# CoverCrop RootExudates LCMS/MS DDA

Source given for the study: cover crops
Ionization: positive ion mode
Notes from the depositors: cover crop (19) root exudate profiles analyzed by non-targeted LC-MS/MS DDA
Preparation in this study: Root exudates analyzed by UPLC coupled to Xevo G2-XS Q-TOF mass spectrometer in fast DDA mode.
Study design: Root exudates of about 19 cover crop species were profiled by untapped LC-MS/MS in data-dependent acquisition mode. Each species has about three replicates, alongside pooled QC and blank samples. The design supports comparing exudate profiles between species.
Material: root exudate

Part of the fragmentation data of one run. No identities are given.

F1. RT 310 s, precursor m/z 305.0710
119.0879: 100, 223.0382: 27, 223.1490: 24, 119.0786: 18, 132.0888: 17, 178.0901: 17
223.1284: 16, 187.0890: 16, 117.0684: 15, 149.1059: 14

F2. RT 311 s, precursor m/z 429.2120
234.1134: 100, 173.0958: 28, 411.2303: 23, 102.0920: 15, 173.1056: 9, 235.1164: 8
84.0811: 7, 161.0977: 5, 412.2281: 5

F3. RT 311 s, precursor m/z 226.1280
211.1366: 100, 210.1287: 73, 196.1136: 36, 212.1451: 8, 184.1153: 5

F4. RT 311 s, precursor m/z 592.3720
133.0873: 100, 177.1146: 33, 89.0612: 25, 308.0638: 20, 307.0627: 14, 143.1118: 12
131.0743: 12, 89.0561: 10, 275.1859: 10, 576.3807: 9

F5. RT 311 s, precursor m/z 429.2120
234.1138: 100, 173.0951: 42, 102.0912: 29, 411.2283: 18, 235.1108: 8, 174.1026: 8
235.1206: 6, 161.0975: 6, 412.2321: 4

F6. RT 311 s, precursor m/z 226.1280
211.1339: 100, 210.1292: 98, 196.1132: 45, 211.1457: 18, 212.1395: 14, 197.1168: 11
182.0981: 8, 157.0896: 7, 170.0948: 6, 182.1093: 4

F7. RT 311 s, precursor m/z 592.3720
133.0869: 100, 177.1107: 51, 592.3771: 51, 231.1579: 45, 143.1091: 41, 133.0963: 32
308.0691: 25, 526.3013: 25, 424.2393: 22, 425.2779: 21

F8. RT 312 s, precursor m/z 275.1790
111.0555: 100, 193.1366: 31, 93.0449: 12

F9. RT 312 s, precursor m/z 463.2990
238.0807: 100, 100.0722: 90, 265.1089: 82, 112.1132: 78, 207.0647: 75, 389.1289: 75
70.0660: 72, 239.0286: 68, 233.0598: 63, 390.1654: 63

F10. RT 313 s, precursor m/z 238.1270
223.1371: 100, 222.1311: 54, 195.1047: 21, 208.1153: 11, 196.1138: 10, 182.0977: 8
224.1372: 7, 209.1204: 7, 205.9864: 7, 194.0978: 6

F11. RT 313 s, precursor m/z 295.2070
213.1595: 100, 83.0854: 94, 131.0819: 63, 124.1118: 22, 83.0914: 20, 113.0716: 13
214.1618: 13, 214.0814: 12, 214.0950: 11, 114.0563: 8

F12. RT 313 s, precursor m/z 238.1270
223.1342: 100, 222.1321: 34, 222.1205: 20, 224.1412: 14, 195.1080: 12, 238.1264: 11
208.1160: 8, 222.1432: 6, 194.0896: 5, 181.0882: 5

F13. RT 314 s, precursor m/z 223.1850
141.1397: 100, 208.1135: 45, 209.1202: 43, 142.1302: 17, 83.0879: 16, 97.9702: 14
142.1373: 10, 125.0640: 5, 96.0838: 5, 165.0697: 4

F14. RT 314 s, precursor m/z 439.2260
89.0569: 100, 177.1117: 75, 133.0830: 66, 89.0657: 58, 133.0911: 53, 391.1981: 50
122.0717: 36, 188.1119: 34, 144.0774: 31, 166.0915: 30

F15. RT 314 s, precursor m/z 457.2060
359.2314: 100, 357.2153: 60, 428.2453: 50, 428.2257: 47, 428.7372: 28, 439.1819: 21
325.1050: 18, 331.2364: 16, 376.2288: 16, 211.0959: 14

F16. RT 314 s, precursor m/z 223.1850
141.1402: 100, 142.1348: 60, 208.1104: 60, 209.1202: 41, 97.9695: 31, 83.0903: 25
100.1138: 15, 142.1441: 12, 209.1380: 10, 114.0931: 10

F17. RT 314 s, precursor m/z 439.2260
89.0608: 100, 133.0868: 81, 177.1135: 44, 188.1005: 19, 221.1403: 18, 144.0770: 15
188.0917: 14, 114.0926: 11, 157.0591: 10, 393.2634: 9

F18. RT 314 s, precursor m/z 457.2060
359.2284: 100, 357.2215: 32, 359.2415: 30, 428.2254: 28, 428.7317: 25, 357.2071: 22
360.2409: 19, 360.2284: 15, 439.1793: 11, 429.2313: 9

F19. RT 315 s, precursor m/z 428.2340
89.0596: 100, 133.0850: 86, 102.0673: 83, 89.0643: 56, 80.0529: 41, 87.0460: 30
80.0592: 25, 73.0293: 24, 177.1132: 24, 114.0939: 18

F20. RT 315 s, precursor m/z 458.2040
295.0314: 100, 429.2247: 72, 360.2279: 69, 418.2022: 55, 398.1786: 45, 359.2162: 43
363.1729: 43, 277.1011: 42, 358.2329: 41, 102.0604: 37

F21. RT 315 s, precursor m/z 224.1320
209.1214: 100, 208.1118: 35, 96.0811: 25, 114.0925: 25, 125.0610: 23, 97.9702: 17
79.0547: 15, 210.1282: 15, 97.0662: 13, 83.0839: 11

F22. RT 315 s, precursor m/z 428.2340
89.0617: 100, 102.0664: 55, 124.0792: 43, 133.0882: 37, 73.0289: 22, 80.0535: 18
131.0768: 15, 116.0738: 13, 133.0818: 12, 87.0490: 12

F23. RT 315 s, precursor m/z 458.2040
428.7426: 100, 358.2267: 49, 341.1480: 38, 429.2319: 37, 147.0494: 36, 114.1001: 35
336.0619: 35, 424.1634: 35, 360.2389: 33, 429.7375: 32

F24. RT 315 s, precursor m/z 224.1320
209.1213: 100, 208.1120: 55, 125.0631: 29, 96.0807: 26, 114.0887: 20, 83.0860: 18
97.9723: 15, 124.0743: 10, 125.0571: 9, 210.1259: 8

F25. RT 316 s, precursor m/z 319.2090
137.0711: 100, 237.1600: 83, 219.1499: 24, 155.0813: 19, 238.1639: 7, 109.0756: 5
138.0743: 4

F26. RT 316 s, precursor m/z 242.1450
125.0611: 100, 96.0825: 85, 124.0759: 78, 114.0917: 63, 196.1712: 50, 83.0865: 23
81.0709: 15, 100.1117: 14, 142.0863: 12, 79.0524: 9

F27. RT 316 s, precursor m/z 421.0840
229.0476: 100, 207.0666: 46, 149.0235: 29, 171.0064: 13, 265.1062: 4

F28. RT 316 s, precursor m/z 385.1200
281.1033: 100, 213.0737: 91, 299.1111: 74, 195.0649: 68, 128.0504: 12, 345.1293: 11
282.1126: 10, 195.0773: 10, 299.1277: 10, 282.0998: 7

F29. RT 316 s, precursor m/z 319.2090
137.0715: 100, 237.1605: 75, 219.1494: 18, 155.0816: 14, 109.0760: 4

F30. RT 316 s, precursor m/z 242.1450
125.0598: 100, 196.1700: 60, 96.0812: 60, 114.0913: 59, 124.0784: 49, 124.0730: 27
83.0845: 25, 79.0555: 19, 100.1141: 15, 142.0869: 13

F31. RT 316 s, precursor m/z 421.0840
229.0481: 100, 207.0663: 48, 149.0234: 28, 171.0063: 10, 265.1064: 5, 230.0508: 4

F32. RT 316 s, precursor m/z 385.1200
299.1103: 100, 213.0767: 98, 281.1003: 83, 195.0627: 80, 127.0391: 14, 345.1246: 8
385.1225: 7, 255.0878: 7, 196.0652: 7, 282.1059: 6

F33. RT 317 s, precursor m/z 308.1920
290.2117: 100, 291.2172: 15, 262.2188: 10

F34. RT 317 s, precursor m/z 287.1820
123.0563: 100, 106.0298: 60, 205.1331: 12, 78.0315: 9, 124.0561: 6, 105.0449: 5

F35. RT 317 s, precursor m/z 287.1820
123.0563: 100, 106.0304: 43, 78.0330: 14, 205.1373: 14, 270.2381: 6

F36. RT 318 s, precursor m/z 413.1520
267.1186: 100, 239.0886: 80, 211.0966: 64, 267.1299: 52, 253.1144: 48, 396.2615: 47
111.0477: 42, 169.0441: 38, 252.0329: 34, 335.1351: 33

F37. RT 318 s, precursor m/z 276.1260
110.0676: 100, 159.0791: 62, 178.0667: 54, 220.0332: 53, 136.0845: 52, 258.0936: 46
240.1756: 45, 110.9728: 40, 148.1201: 40, 171.1163: 40

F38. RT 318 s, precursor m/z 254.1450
137.0600: 100, 109.0636: 61, 79.0587: 21, 109.0708: 18, 83.0880: 15, 81.0703: 14
110.0696: 9, 111.0442: 9, 91.0554: 7, 137.1038: 6

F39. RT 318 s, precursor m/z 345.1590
273.1681: 100, 274.1725: 15, 304.1740: 4

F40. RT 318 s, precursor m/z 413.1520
267.1228: 100, 198.1445: 49, 171.1005: 44, 211.0917: 42, 191.1232: 38, 253.0996: 34
322.2604: 30, 112.0783: 30, 207.1455: 29, 211.1049: 29

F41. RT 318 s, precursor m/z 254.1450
137.0620: 100, 109.0626: 79, 109.0718: 46, 96.0829: 14, 100.1134: 13, 138.0660: 13
173.0871: 11, 83.0846: 10, 167.0145: 10, 81.0721: 9

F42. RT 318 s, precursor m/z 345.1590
273.1688: 100, 274.1686: 13, 211.0643: 5

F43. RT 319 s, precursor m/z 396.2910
378.3134: 100, 379.3148: 19, 213.1965: 16, 279.2096: 12, 265.2272: 10, 100.1111: 10
114.0929: 10, 196.1699: 9, 100.1192: 6, 247.1005: 6

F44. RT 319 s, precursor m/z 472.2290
472.2560: 100, 471.7466: 7

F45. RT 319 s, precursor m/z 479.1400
265.1085: 100, 207.0648: 49, 375.1072: 39, 179.0348: 25, 266.1081: 16, 149.0198: 14
287.0916: 12, 215.0535: 8, 247.0743: 8, 449.7340: 8

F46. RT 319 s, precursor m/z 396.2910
378.3114: 100, 213.1980: 30, 100.1129: 17, 265.2263: 13, 282.2547: 12, 149.0250: 11
114.0912: 11, 379.3242: 10, 196.1734: 9, 379.3113: 8

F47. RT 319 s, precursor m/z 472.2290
472.2559: 100, 471.7401: 3, 471.7556: 2

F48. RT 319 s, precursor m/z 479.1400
265.1046: 100, 207.0657: 63, 265.1169: 61, 149.0273: 48, 375.1130: 42, 266.1127: 28
273.1010: 28, 421.1127: 19, 179.0341: 17, 450.2505: 13

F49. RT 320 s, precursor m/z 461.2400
133.0889: 100, 89.0599: 71, 144.0779: 37, 177.1128: 29, 133.0805: 26, 221.1437: 21
433.2638: 20, 90.0613: 18, 114.0906: 15, 287.1583: 13

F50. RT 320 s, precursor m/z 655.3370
480.7566: 100, 475.0695: 47, 637.4513: 43, 460.2510: 37, 410.1286: 31, 583.0817: 30
614.6607: 30, 438.0315: 28, 413.3467: 27, 638.4418: 27

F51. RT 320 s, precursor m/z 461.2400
133.0860: 100, 177.1158: 57, 461.2334: 47, 144.0751: 44, 89.0592: 41, 177.1089: 21
89.0674: 16, 441.3043: 12, 144.0923: 12, 210.1203: 11

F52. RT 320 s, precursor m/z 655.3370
637.4667: 100, 610.2554: 83, 469.2473: 50, 417.1518: 49, 615.2489: 40, 83.0893: 39
253.1259: 39, 347.2170: 39, 569.4210: 37, 450.9254: 36

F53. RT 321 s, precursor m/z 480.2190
265.1100: 100, 450.7406: 49, 230.0556: 31, 439.2448: 28, 80.0578: 26, 451.2504: 25
266.1110: 23, 401.1160: 23, 410.1739: 23, 423.2264: 22

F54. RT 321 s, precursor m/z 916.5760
916.5706: 100, 899.5416: 34, 133.0889: 18, 177.1116: 7, 900.5280: 7, 87.0454: 4
134.0932: 4, 900.5630: 3, 255.1722: 3, 397.2494: 3

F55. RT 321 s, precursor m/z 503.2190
480.2395: 100, 255.0704: 36, 458.2258: 22, 480.7497: 22, 277.1001: 19, 436.2093: 17
480.7276: 17, 458.2452: 17, 233.0704: 15, 436.7118: 11

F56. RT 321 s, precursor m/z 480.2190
265.1018: 100, 450.7424: 90, 265.1190: 87, 352.7111: 59, 423.2346: 52, 233.1392: 49
379.2148: 47, 287.1120: 40, 268.1889: 39, 153.0533: 39

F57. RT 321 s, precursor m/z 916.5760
916.5755: 100, 899.5416: 48, 900.5414: 17, 133.0929: 15, 177.1104: 14, 353.2140: 6
397.2499: 5, 299.1645: 5, 900.5738: 5, 720.0677: 4

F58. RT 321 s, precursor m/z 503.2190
480.2387: 100, 458.2295: 88, 480.7402: 40, 458.7363: 22, 89.0566: 16, 481.2368: 14
317.2343: 12, 255.0660: 12, 341.2600: 10, 435.1539: 10

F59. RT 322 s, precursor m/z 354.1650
151.0442: 100, 221.1212: 100, 183.1019: 92, 327.0193: 90, 79.0543: 87, 193.1051: 82
267.0879: 82, 268.1527: 79, 273.1370: 79, 194.1057: 75

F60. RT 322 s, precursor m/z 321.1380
303.1579: 100, 263.1236: 38, 124.1261: 26, 262.1486: 25, 137.1021: 23, 280.1469: 21
263.1395: 20, 259.1846: 19, 239.0930: 19, 281.0984: 18

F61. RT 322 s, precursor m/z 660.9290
215.1454: 100, 284.1593: 96, 625.0227: 96, 403.2340: 89, 647.9932: 83, 626.3481: 78
644.2852: 74, 263.1232: 72, 327.8285: 72, 491.2203: 65

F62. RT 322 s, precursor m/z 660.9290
596.9517: 100, 482.2827: 73, 574.0934: 53, 486.1060: 52, 303.2031: 49, 543.7348: 49
563.7921: 49, 335.1038: 41, 493.7643: 40, 547.3879: 40

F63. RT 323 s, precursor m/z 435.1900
255.2432: 100, 337.2500: 30, 238.2181: 25, 256.2472: 19, 238.1439: 18, 100.1131: 16
335.2422: 7, 338.2576: 7, 155.1567: 6, 236.1301: 5

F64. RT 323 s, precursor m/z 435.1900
255.2435: 100, 238.2176: 23, 337.2486: 19, 100.1130: 15, 256.2487: 14, 238.1400: 8
238.1491: 7, 335.2335: 6, 318.1018: 5, 238.1595: 4

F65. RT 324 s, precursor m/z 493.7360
309.6943: 100, 322.7476: 90, 354.6623: 76, 362.1948: 73, 269.0381: 70, 297.2259: 67
399.2429: 65, 457.4865: 62, 201.0998: 60, 379.1710: 60

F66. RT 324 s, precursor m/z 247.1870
165.1397: 100, 83.0610: 92, 166.1441: 4

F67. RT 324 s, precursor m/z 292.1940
274.2133: 100, 274.2280: 55, 275.2260: 35, 246.2241: 15, 107.0754: 8, 187.1113: 5
135.1051: 4, 204.0163: 4, 221.1733: 4, 107.0901: 4

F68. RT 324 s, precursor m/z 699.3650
419.1379: 100, 690.9882: 100, 620.1326: 87, 650.8174: 80, 634.8088: 78, 638.2806: 78
405.2076: 57, 174.0469: 56, 384.2052: 54, 633.8265: 52

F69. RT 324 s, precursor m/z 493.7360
424.1540: 100, 463.2415: 98, 228.1825: 86, 415.0943: 83, 483.5074: 78, 128.1076: 72
400.7049: 71, 420.2511: 67

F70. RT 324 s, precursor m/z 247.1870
83.0605: 100, 165.1390: 95, 166.1432: 7

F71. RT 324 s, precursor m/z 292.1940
274.2178: 100, 246.2234: 14, 275.2245: 13, 274.2383: 11, 275.2102: 9, 113.0396: 9
91.0590: 7, 149.1346: 6, 162.1264: 5, 119.0860: 5

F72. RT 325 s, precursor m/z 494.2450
494.2688: 100, 493.7612: 5

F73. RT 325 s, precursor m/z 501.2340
472.2548: 100, 450.2644: 66, 308.1921: 57, 472.7773: 54, 420.2023: 45, 375.2113: 40
219.0205: 39

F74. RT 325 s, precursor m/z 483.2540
89.0616: 100, 133.0854: 72, 177.1136: 41, 227.1828: 40, 483.2516: 33, 131.0702: 31
144.0758: 27, 435.2395: 18, 392.3022: 14, 182.0621: 14

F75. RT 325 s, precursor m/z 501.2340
472.2552: 100, 472.7533: 48, 385.1172: 39, 209.1724: 37, 404.2800: 28, 261.1366: 26
479.2443: 26

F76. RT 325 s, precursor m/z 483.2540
89.0598: 100, 133.0833: 43, 144.0774: 41, 177.1153: 32, 133.0942: 27, 188.0975: 16
129.1468: 13, 145.0814: 11, 221.1334: 10, 136.0908: 10

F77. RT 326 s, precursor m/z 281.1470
199.0994: 100, 199.1080: 36, 83.0598: 28, 83.0668: 11, 200.0984: 7, 245.1985: 7
165.1355: 4

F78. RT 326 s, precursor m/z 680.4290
133.0856: 100, 177.1125: 73, 663.4151: 69, 664.4238: 32, 89.0615: 24, 87.0472: 20
663.4437: 18, 319.2148: 13, 143.1110: 13, 547.2055: 13

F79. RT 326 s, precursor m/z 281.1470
199.0994: 100, 199.1079: 40, 83.0616: 30, 200.1016: 17, 165.1422: 11, 264.1685: 5

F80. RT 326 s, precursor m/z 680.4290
133.0864: 100, 663.4206: 82, 177.1107: 23, 143.1083: 21, 231.1552: 18, 99.0803: 14
187.1369: 14, 89.0630: 14, 175.1055: 13, 275.1889: 12

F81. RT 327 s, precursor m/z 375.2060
340.0587: 100, 298.0074: 45, 157.0884: 45, 358.0924: 31, 114.0936: 28, 283.9975: 28
286.1063: 25, 258.7851: 22, 170.0915: 22, 257.8311: 22

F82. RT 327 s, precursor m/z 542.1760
509.2389: 100, 314.1709: 95, 509.7592: 82, 427.6715: 76, 305.1514: 75, 305.1712: 73
509.7433: 73, 499.1837: 68, 261.1272: 65, 380.7110: 63

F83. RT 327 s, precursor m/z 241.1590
98.0979: 100, 116.1084: 39, 81.0717: 30, 116.1155: 15, 185.1185: 14, 99.0815: 8
148.0598: 8, 226.1590: 6, 91.0582: 6, 172.1204: 6

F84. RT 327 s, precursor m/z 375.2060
340.0612: 100, 283.9959: 81, 157.0885: 62, 375.2056: 50, 298.0193: 45, 329.1442: 38
194.0483: 35, 263.1320: 35, 298.0092: 33, 243.1418: 32

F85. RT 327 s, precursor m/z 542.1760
305.1624: 100, 263.1563: 74, 509.7403: 60, 305.1486: 55, 281.1083: 53, 392.1010: 48
509.2458: 48, 347.0654: 46, 501.2719: 42, 401.2181: 40

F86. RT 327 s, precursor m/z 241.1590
98.0971: 100, 116.1095: 28, 185.1202: 22, 81.0694: 18, 137.9907: 11, 81.0746: 10
169.0970: 9, 158.1169: 9, 225.1403: 9, 159.0255: 8

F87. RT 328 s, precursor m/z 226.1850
196.1146: 100, 211.1345: 96, 157.0932: 75, 144.1422: 74, 144.0789: 38, 211.1427: 33
197.1133: 30, 210.1342: 30, 144.1529: 25, 197.1046: 24

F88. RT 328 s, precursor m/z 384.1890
285.1135: 100, 137.0612: 26, 114.0965: 13, 286.1180: 13, 149.0628: 6, 161.0614: 5
254.0461: 4

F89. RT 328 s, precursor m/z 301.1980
137.0713: 100, 219.1505: 80, 219.0499: 22, 220.1432: 11, 220.1735: 6, 198.0586: 5
154.1516: 4, 260.1209: 4

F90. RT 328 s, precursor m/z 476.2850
261.2025: 100, 279.2802: 95, 347.2422: 87, 407.2302: 87, 112.1158: 85, 405.7876: 79
279.2911: 76, 319.1042: 73, 307.1451: 71, 248.2035: 70

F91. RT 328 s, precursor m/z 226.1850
210.1321: 100, 196.1136: 82, 144.1422: 68, 144.0818: 43, 196.1244: 42, 211.1317: 32
212.1431: 28, 98.9652: 27, 184.1133: 25, 182.0974: 23

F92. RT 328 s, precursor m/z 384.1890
285.1142: 100, 137.0569: 23, 114.0950: 17, 286.1157: 16, 137.0674: 10, 196.1700: 5
138.1273: 4

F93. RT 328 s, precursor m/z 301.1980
137.0709: 100, 219.1484: 72, 219.1561: 34, 219.0442: 21, 137.0799: 20, 220.1482: 12
284.2395: 11, 163.0764: 5, 220.1600: 5, 196.1027: 5

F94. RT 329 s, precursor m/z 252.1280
223.1322: 100, 236.1405: 78, 222.1283: 68, 237.1480: 66, 105.0698: 64, 237.1582: 63
180.0928: 40, 207.1092: 40, 209.1177: 39, 206.0563: 33

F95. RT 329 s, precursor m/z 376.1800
277.1906: 100, 276.1640: 68, 295.2112: 47, 149.0303: 46, 341.0729: 46, 376.1756: 46
298.0125: 45, 276.2003: 39, 358.2583: 34, 259.1801: 33

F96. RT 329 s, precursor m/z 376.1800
277.1920: 100, 335.1463: 21, 277.1659: 20, 359.2879: 15, 235.1434: 14, 249.0620: 13
294.1693: 13, 294.0689: 11, 157.0855: 11, 247.1274: 10

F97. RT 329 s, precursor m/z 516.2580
516.2803: 100, 515.7728: 10

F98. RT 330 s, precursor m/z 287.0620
269.0827: 100, 163.0385: 56, 153.0574: 55, 107.0489: 54, 137.0617: 54, 135.0482: 38
135.0417: 25, 226.0628: 23, 137.0214: 18, 213.0870: 17

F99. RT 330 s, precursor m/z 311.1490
211.0906: 100, 229.1007: 58, 113.0181: 18, 212.0924: 8, 230.1088: 6

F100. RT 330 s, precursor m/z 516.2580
516.2812: 100, 515.7701: 5

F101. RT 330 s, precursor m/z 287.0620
269.0851: 100, 107.0509: 84, 153.0548: 45, 137.0598: 38, 163.0399: 37, 213.0924: 35
270.0873: 27, 121.0651: 27, 254.0628: 19, 135.0504: 19

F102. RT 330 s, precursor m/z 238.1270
222.1298: 100, 223.1376: 82, 182.0952: 15, 208.1116: 14, 195.1043: 9, 223.0958: 8
224.1462: 8, 175.1584: 7, 196.1136: 6, 181.0896: 6

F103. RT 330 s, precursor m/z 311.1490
211.0911: 100, 229.1013: 57, 113.0177: 16, 212.0940: 8, 230.1075: 5

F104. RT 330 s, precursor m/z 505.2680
133.0859: 100, 144.0747: 60, 177.1148: 36, 221.1422: 30, 89.0588: 30, 460.2878: 20
455.8615: 19, 460.1729: 17, 89.0630: 16, 243.0967: 13

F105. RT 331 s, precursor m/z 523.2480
494.2672: 100, 494.7713: 30, 180.1155: 30, 443.6850: 30, 358.1260: 26, 479.2495: 21
495.7747: 20, 247.0780: 19

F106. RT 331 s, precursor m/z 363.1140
247.0563: 100, 305.0906: 39, 305.1040: 37, 247.0686: 35, 157.0831: 21, 89.0633: 21
98.0977: 21, 282.2047: 20, 157.0912: 18, 248.0585: 17

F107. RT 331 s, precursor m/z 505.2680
133.0850: 100, 89.0644: 63, 89.0595: 59, 144.0795: 40, 144.0731: 35, 133.0961: 33
177.1144: 31, 221.1394: 30, 177.1075: 17, 188.1023: 15

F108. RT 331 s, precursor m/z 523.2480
494.2720: 100, 435.2029: 29, 230.1523: 22

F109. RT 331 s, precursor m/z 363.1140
247.0572: 100, 157.0847: 49, 247.0657: 45, 157.0932: 35, 305.1015: 17, 281.0763: 16
100.1132: 14, 279.1227: 14, 149.0256: 12, 95.0931: 11

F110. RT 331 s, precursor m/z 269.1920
152.1073: 100, 124.1130: 73, 100.1122: 25, 107.0850: 17, 125.1007: 15, 79.0538: 12
83.0854: 10, 97.1017: 7, 153.1090: 6, 142.1224: 5

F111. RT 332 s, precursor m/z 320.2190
91.0538: 100, 228.1974: 96, 229.1978: 14, 114.0932: 8, 144.0524: 6, 113.0618: 5
149.0306: 5, 239.1778: 4, 266.2269: 4

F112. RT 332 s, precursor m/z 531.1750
382.1976: 100, 523.3463: 79, 271.1556: 67, 138.0537: 63, 509.7803: 63, 147.1015: 56
442.4697: 50

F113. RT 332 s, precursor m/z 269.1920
152.1075: 100, 124.1130: 73, 100.1130: 17, 125.0977: 16, 107.0858: 14, 83.0866: 14
153.1098: 7, 79.0548: 6, 252.1771: 6

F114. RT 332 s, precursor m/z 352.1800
271.1726: 100, 270.1508: 78, 334.1759: 73, 252.1466: 60, 167.1153: 57, 185.0678: 56
223.1825: 56, 247.0991: 52, 311.1343: 52, 335.2327: 43

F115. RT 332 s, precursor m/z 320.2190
228.1963: 100, 91.0549: 100, 228.2091: 16, 229.2039: 8, 92.0637: 8, 239.1747: 8
320.2213: 7, 92.0558: 6, 112.0395: 5, 58.0677: 5

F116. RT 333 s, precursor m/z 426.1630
215.1279: 100, 297.2605: 22, 114.0922: 20, 408.1351: 13, 161.0421: 11, 263.1113: 11
344.1559: 10, 397.1909: 10, 268.2158: 9, 344.0201: 9

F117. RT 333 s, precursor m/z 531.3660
265.1218: 100, 133.0934: 89, 354.0172: 86, 149.0358: 73, 428.7424: 73, 133.0856: 65
468.2178: 58, 253.1386: 57, 147.1050: 52, 434.1768: 49

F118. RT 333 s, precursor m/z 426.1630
215.1299: 100, 337.1173: 38, 344.1490: 37, 169.1407: 35, 328.1607: 31, 114.0948: 28
174.0858: 20, 327.2285: 19, 100.1146: 18, 363.6834: 15
